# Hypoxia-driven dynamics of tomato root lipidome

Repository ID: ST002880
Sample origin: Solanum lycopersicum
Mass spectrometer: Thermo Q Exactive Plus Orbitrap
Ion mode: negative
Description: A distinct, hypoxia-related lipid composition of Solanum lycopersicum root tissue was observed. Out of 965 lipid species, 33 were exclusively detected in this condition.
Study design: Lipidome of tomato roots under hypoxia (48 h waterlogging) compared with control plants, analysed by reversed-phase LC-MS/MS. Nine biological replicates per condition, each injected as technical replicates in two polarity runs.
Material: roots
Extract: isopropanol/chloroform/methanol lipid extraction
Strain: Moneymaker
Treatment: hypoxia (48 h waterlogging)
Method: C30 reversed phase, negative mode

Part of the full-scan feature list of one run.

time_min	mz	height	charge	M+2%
10.83	159.893	1.3e5	-	-
10.83	332.827	1.1e5	-	-
10.83	561.419	5.4e4	-	-
10.86	618.477	2.6e5	1	-
10.86	112.980	1.5e5	-	-
10.88	342.855	2.7e5	-	-
10.88	778.503	2.3e5	1	13
10.88	824.545	1.4e5	1	-
10.88	156.894	1.1e5	-	-
10.91	116.923	8.8e4	-	-
10.91	161.893	7.7e4	-	-
10.94	144.916	7.4e4	-	-
10.96	226.978	3.1e5	-	-
10.96	158.892	6.5e4	-	-
10.99	722.477	1.9e5	1	-
10.99	112.981	1.7e5	-	-
10.99	752.523	1.2e5	1	-
10.99	115.916	1.1e5	-	-
10.99	158.969	1.0e5	-	-
10.99	523.364	8.2e4	-	-
11.02	113.023	2.3e5	-	-
11.02	112.988	1.8e5	-	-
11.02	709.465	5.9e4	-	-
11.04	146.927	1.5e5	-	-
11.04	158.981	1.2e5	-	-
11.04	304.899	8.2e4	-	-
11.04	144.928	7.4e4	-	-
11.04	112.990	7.0e4	-	-
11.04	217.853	6.7e4	-	-
11.04	214.909	5.6e4	-	-
11.07	772.514	1.9e5	-	-
11.07	717.472	1.8e5	1	-
11.07	793.511	1.6e5	-	-
11.07	158.968	1.4e5	-	-
11.07	957.579	1.3e5	1	-
11.07	696.461	8.4e4	1	-
11.07	134.926	8.1e4	-	-
11.07	411.221	5.9e4	-	-
11.10	744.527	2.2e5	1	14
11.10	456.219	7.9e4	1	-
11.10	741.471	6.6e4	-	-
11.10	116.932	6.4e4	-	-
11.12	815.498	4.3e5	1	18
11.12	121.028	3.5e5	-	-
11.12	684.461	3.0e5	1	-
11.12	526.448	1.4e5	1	-
11.12	594.435	8.5e4	1	-
11.12	640.425	7.8e4	1	-
11.12	116.931	6.6e4	-	-
11.15	920.595	3.8e5	1	18
11.15	841.514	1.9e5	-	-
11.15	115.879	1.1e5	-	-
11.15	794.497	8.2e4	-	-
11.18	652.456	2.7e5	1	11
11.18	819.502	1.7e5	1	-
11.18	112.946	1.6e5	-	-
11.18	784.514	1.4e5	1	-
11.20	776.553	2.7e5	1	17
11.20	248.960	5.1e4	-	-
11.27	842.517	8.3e4	1	-
11.28	710.477	2.5e5	1	-
11.32	973.474	8.5e4	1	30
11.32	111.007	5.2e4	-	-
11.34	972.476	5.8e4	-	-
11.42	239.059	1.7e5	-	-
11.42	223.028	6.4e4	-	-
11.42	165.040	6.1e4	-	-
11.44	887.514	3.1e5	1	15
11.44	933.504	2.5e5	1	21
11.44	313.079	8.4e4	-	-
11.48	575.435	1.3e5	1	-
11.50	789.515	7.3e4	1	-
11.52	112.980	1.6e5	-	-
11.52	684.461	8.0e4	1	-
11.52	115.915	6.8e4	-	-
11.52	739.456	6.7e4	1	-
11.55	145.049	3.3e5	-	-
11.55	112.945	1.7e5	-	-
11.55	206.883	6.4e4	-	-
11.55	210.916	6.3e4	-	-
11.55	144.865	5.0e4	-	-
11.55	158.990	5.0e4	-	-
11.58	133.922	4.8e5	-	-
11.58	200.858	2.9e5	-	-
11.58	226.978	1.9e5	-	-
11.58	112.988	1.7e5	-	-
11.58	782.498	1.6e5	1	-
11.58	303.898	1.3e5	1	-
11.58	112.981	1.1e5	-	-
11.58	127.039	9.6e4	-	-
11.58	158.967	8.6e4	-	-
11.58	336.856	7.7e4	-	-
11.58	261.914	6.6e4	-	-
11.58	257.908	6.4e4	-	-
11.58	201.858	6.3e4	-	-
11.58	333.856	5.1e4	-	-
11.58	203.883	5.1e4	-	-
11.58	334.855	5.1e4	-	-
11.58	159.982	5.1e4	-	-
11.61	113.023	2.2e5	-	-
11.61	798.529	1.9e5	1	18
11.61	173.925	1.7e5	-	-
11.61	342.855	1.5e5	-	-
11.61	199.850	1.4e5	-	-
11.61	696.461	1.2e5	1	-
11.61	213.910	9.4e4	-	-
11.61	180.973	8.9e4	-	-
11.61	792.536	7.5e4	-	-
11.61	160.934	7.3e4	-	-
11.61	407.169	6.6e4	-	-
11.61	340.859	5.7e4	-	-
11.61	343.853	5.1e4	-	-
11.63	819.499	2.6e5	1	-
11.63	812.545	2.0e5	1	16
11.63	597.189	1.4e5	-	-
11.63	600.467	1.4e5	1	-
11.63	341.857	1.1e5	-	-
11.63	765.516	1.0e5	-	-
11.63	583.137	5.4e4	-	-
11.66	643.178	1.6e5	1	-
11.66	740.525	1.6e5	1	-
11.66	152.034	6.6e4	-	-
11.66	112.990	5.8e4	-	-
11.66	714.508	5.4e4	1	-
11.71	561.419	1.3e5	1	-
11.71	588.467	7.6e4	1	-
11.71	884.422	6.0e4	-	-
11.77	369.337	2.6e5	1	-
11.77	791.531	1.6e5	-	-
11.82	885.422	1.1e5	1	-
11.82	384.263	8.2e4	-	-
11.82	836.417	7.4e4	1	-
11.85	146.922	3.0e5	-	-
11.87	731.487	1.5e5	1	-
11.90	774.529	4.8e5	-	-
11.90	769.503	3.7e5	1	11
11.90	479.374	1.1e5	-	-
11.90	113.024	7.9e4	-	-
11.92	829.513	1.3e5	1	-
11.92	728.488	9.8e4	-	-
11.95	860.470	9.7e4	-	-
11.95	866.428	7.8e4	1	-
11.95	843.412	6.1e4	1	-
11.98	118.931	8.4e4	-	-
11.98	158.983	6.1e4	-	-
12.00	383.259	2.6e5	-	-
12.00	134.921	1.7e5	-	-
12.00	158.909	1.0e5	-	-
12.00	115.878	8.9e4	-	-
12.00	483.196	8.0e4	1	-
12.00	848.439	5.7e4	-	-
12.03	780.519	3.3e5	1	-
12.03	754.503	1.1e5	-	-
12.06	838.561	4.8e5	1	15
12.06	158.968	1.6e5	-	-
12.06	102.930	1.3e5	-	-
12.06	115.959	9.8e4	-	-
12.06	115.915	9.5e4	-	-
12.06	660.461	5.9e4	-	-
12.08	159.039	1.2e5	-	-
12.08	812.461	6.5e4	-	-
12.08	759.224	5.7e4	-	-
12.11	775.533	3.2e5	1	8
12.11	858.468	3.0e5	1	-
12.11	748.514	2.6e5	1	43
12.11	870.525	2.4e5	1	-
12.11	815.461	1.2e5	1	-
12.11	861.471	6.9e4	-	-
12.11	997.611	5.3e4	1	-
12.14	158.981	1.6e5	-	-
12.14	746.498	7.2e4	-	-
12.14	830.473	5.0e4	-	-
12.17	100.924	4.0e5	-	-
12.17	597.189	2.0e5	1	-
12.17	192.102	6.1e4	-	-
12.17	712.487	5.9e4	-	-
12.19	118.925	2.7e5	-	-
12.19	160.917	2.4e5	-	-
12.19	118.935	1.6e5	-	-
12.19	115.879	1.1e5	-	-
12.19	115.961	1.1e5	-	-
12.19	437.206	9.6e4	1	-
12.19	127.039	9.3e4	-	-
12.19	629.126	7.8e4	-	-
12.19	190.920	7.3e4	-	-
12.19	761.498	6.6e4	-	-
12.22	724.493	2.8e5	1	9
12.22	101.923	1.3e5	-	-
12.22	551.199	8.7e4	-	-
12.22	160.990	8.3e4	-	-
12.22	135.894	6.5e4	-	-
12.22	353.212	6.2e4	-	-
12.22	158.990	5.7e4	-	-
12.22	158.892	5.6e4	-	-
12.24	206.972	1.3e5	-	-
12.24	583.136	6.4e4	-	-
12.27	130.928	3.0e5	-	-
12.27	112.980	1.7e5	-	-
12.27	795.528	1.1e5	-	-
12.27	156.894	1.0e5	-	-
